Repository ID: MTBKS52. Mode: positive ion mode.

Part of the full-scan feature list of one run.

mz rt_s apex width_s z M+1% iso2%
111.989 299 1.7e1 4 - - -
130.011 300 2.0e1 6 - - -
946.218 300 1.6e1 3 - - -
758.138 300 1.4e1 4 - - -
438.076 301 6.0e1 3 - - -
546.067 301 2.9e1 3 - - -
130.972 301 4.6e1 3 - - -
209.152 301 4.3e1 3 - - -
189.092 301 3.8e1 4 - - -
650.228 301 2.8e1 3 - - -
511.211 301 2.3e1 4 - - -
331.071 303 5.3e1 2 - - -
111.023 303 3.8e1 13 - - -
538.230 303 1.7e1 4 - - -
589.153 303 4.9e1 5 - - -
128.954 303 4.2e1 14 - - -
596.232 304 5.5e1 5 - - -
594.232 305 2.6e1 6 - - -
307.093 306 7.1e1 4 - - -
442.203 306 6.4e1 3 - - -
163.059 306 4.5e1 4 - - -
127.041 306 3.8e1 4 - - -
838.667 307 4.4e1 4 - - -
744.147 307 3.0e1 5 - - -
351.054 308 3.6e1 3 - - -
102.018 308 1.6e1 7 - - -
169.976 309 1.5e1 6 - - -
588.280 310 7.3e1 3 - - -
594.224 310 5.6e1 5 - - -
655.150 310 3.5e1 5 - - -
158.004 311 3.6e1 43 - - -
186.957 311 3.3e1 12 - - -
607.133 311 3.1e1 3 - - -
141.959 311 3.1e1 4 - - -
538.199 312 1.6e1 5 - - -
311.112 312 1.5e1 3 - - -
112.021 313 1.7e1 4 - - -
357.115 313 5.1e1 3 - - -
509.116 313 2.8e1 3 - - -
339.100 313 1.7e1 3 - - -
416.244 314 5.5e1 3 - - -
110.021 314 1.6e1 12 - - -
355.084 314 4.1e1 6 - - -
409.139 314 2.8e1 4 - - -
891.119 315 6.1e1 3 - - -
401.136 315 3.7e1 4 - - -
128.953 316 3.7e1 4 - - -
149.022 316 1.7e1 3 - - -
154.989 316 1.5e1 14 - - -
522.212 316 6.8e1 4 - - -
588.036 317 8.0e1 5 - - -
1530.146 317 6.1e1 3 1 109 75
592.009 317 5.9e1 5 - - -
899.063 317 2.1e1 4 - - -
525.095 318 5.3e1 6 - - -
1009.127 318 5.1e1 3 - - -
1477.272 318 3.7e1 3 - - -
633.030 318 3.3e1 5 - - -
332.083 318 3.2e1 6 - - -
757.141 318 6.0e1 3 - - -
541.077 318 1.8e1 4 - - -
956.185 319 4.4e1 3 - - -
494.898 319 4.9e1 2 - - -
999.166 319 2.6e1 4 - - -
536.220 319 2.2e1 3 - - -
133.104 321 5.7e1 3 - - -
191.140 321 7.9e1 3 - - -
393.170 321 5.7e1 2 - - -
149.137 321 3.6e1 3 - - -
195.137 322 6.6e1 2 - - -
111.023 322 4.2e1 35 - - -
859.108 322 2.6e1 5 - - -
128.954 323 4.2e1 5 - - -
835.199 324 7.7e1 4 - - -
186.956 324 3.0e1 14 - - -
520.190 324 2.8e1 10 - - -
112.020 324 2.5e1 12 - - -
867.201 324 2.0e1 5 - - -
130.970 325 6.0e1 46 - - -
128.956 325 4.6e1 15 - - -
111.987 325 1.7e1 5 - - -
141.960 326 4.8e1 18 - - -
130.013 326 1.9e1 8 - - -
775.157 326 1.7e1 5 - - -
149.027 326 2.1e1 5 - - -
158.002 327 3.5e1 5 - - -
115.970 327 1.7e1 4 - - -
685.130 328 1.6e1 4 - - -
509.105 330 3.4e1 6 - - -
112.965 330 1.5e1 4 - - -
830.150 331 2.4e1 4 - - -
179.140 331 2.0e1 3 - - -
711.138 331 3.7e1 5 - - -
332.067 331 2.6e1 4 - - -
771.157 332 5.2e1 5 - - -
492.093 332 2.4e1 5 - - -
782.226 332 1.7e1 3 - - -
803.173 334 2.3e1 4 - - -
557.125 334 6.6e1 4 - - -
613.100 334 1.6e1 2 - - -
